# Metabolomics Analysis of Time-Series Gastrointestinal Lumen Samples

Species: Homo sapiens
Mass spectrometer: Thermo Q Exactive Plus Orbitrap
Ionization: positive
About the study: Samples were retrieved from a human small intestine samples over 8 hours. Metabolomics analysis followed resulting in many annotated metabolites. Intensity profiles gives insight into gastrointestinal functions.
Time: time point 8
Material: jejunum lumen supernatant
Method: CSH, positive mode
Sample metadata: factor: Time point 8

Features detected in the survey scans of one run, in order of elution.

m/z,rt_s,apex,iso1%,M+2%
916.6659,36,3.6e5,48,-
440.2788,36,3.5e5,-,-
348.2029,36,3.3e5,-,-
620.3661,36,3.1e5,-,-
449.3389,36,2.5e5,-,-
523.4125,36,2.0e5,-,-
552.4480,36,1.8e5,-,-
255.1602,36,1.8e5,-,-
296.2598,36,1.7e5,-,-
123.8429,36,1.7e5,-,-
192.1391,37,5.4e5,11,-
253.1809,37,2.5e5,-,-
516.4394,37,1.2e6,37,-
287.1501,37,7.1e5,-,-
260.1508,38,1.8e5,-,-
624.2463,38,1.8e5,-,-
343.2969,38,1.3e6,-,-
214.1061,38,3.6e5,-,-
219.1390,38,2.2e5,-,-
130.1596,38,1.5e6,-,-
269.1759,38,1.4e6,18,-
351.2543,38,1.1e6,20,-
369.2649,38,9.9e5,20,-
943.6040,38,7.1e5,52,-
229.1444,38,6.4e5,-,-
551.4440,38,4.5e5,-,-
481.3657,38,4.3e5,-,-
488.2702,38,4.2e5,42,-
508.3767,38,3.1e5,-,-
938.5910,38,2.8e5,-,-
959.5687,38,2.4e5,79,-
420.2974,38,2.2e5,-,-
510.3219,38,2.0e5,-,-
237.1861,38,1.7e5,-,-
329.0064,39,1.0e6,-,-
327.0094,39,9.8e5,-,-
159.1516,39,8.4e5,-,-
494.2872,39,8.3e5,39,-
372.0673,39,7.4e5,-,-
374.0644,39,6.5e5,-,-
315.3019,39,6.0e5,-,-
448.3285,39,4.9e5,-,-
556.2582,39,4.7e5,-,-
426.3232,39,4.3e5,-,-
340.2497,39,4.1e5,-,-
331.0034,39,3.8e5,-,-
484.3657,39,3.5e5,-,-
478.2487,39,3.4e5,-,-
203.2128,39,3.3e5,-,-
425.2525,39,3.3e5,-,-
428.3023,39,2.9e5,-,-
418.3178,39,2.5e5,-,-
562.2748,39,2.3e5,-,-
158.7045,39,2.2e5,-,-
488.3964,39,2.1e5,-,-
323.2230,39,2.0e5,-,-
255.1965,39,1.9e5,-,-
286.1449,39,1.2e6,-,-
431.3130,39,7.9e5,-,-
259.1485,39,5.5e5,-,-
458.3299,39,4.8e5,-,-
214.1510,39,3.4e5,-,-
265.1050,39,2.6e5,-,-
425.2317,39,2.4e5,-,-
365.2804,39,2.2e5,-,-
376.0615,39,2.1e5,-,-
445.3290,39,1.9e5,-,-
146.9809,39,1.8e5,-,-
435.2543,39,1.8e5,-,-
225.1970,39,1.7e5,-,-
410.2915,40,6.4e5,25,-
358.2965,40,3.8e5,-,-
330.2651,40,3.4e5,-,-
232.1341,40,2.2e5,-,-
272.2595,40,2.1e5,-,-
392.2798,40,4.1e5,-,-
172.1702,40,3.7e5,-,-
240.1968,40,2.5e5,-,-
196.1808,40,1.6e5,-,-
364.2345,40,1.6e5,-,-
368.2809,41,1.4e6,20,-
419.2419,41,5.4e5,-,-
442.3178,41,4.9e5,-,-
414.2863,41,3.4e5,24,-
460.2712,41,2.0e5,30,-
328.2496,41,1.6e5,-,-
274.2751,42,9.5e5,16,-
216.1389,42,2.7e5,-,-
257.2233,42,7.3e5,-,-
382.2967,42,6.5e5,20,-
484.3651,42,3.4e5,-,-
228.1969,42,3.3e5,-,-
385.2597,42,2.1e5,12,-
367.2492,43,8.6e5,-,-
309.2273,43,4.9e5,-,-
344.2806,43,4.0e5,21,-
209.1546,43,3.4e5,-,-
301.2860,43,2.7e5,-,-
385.3187,43,3.9e5,-,-
437.3752,43,2.0e5,-,-
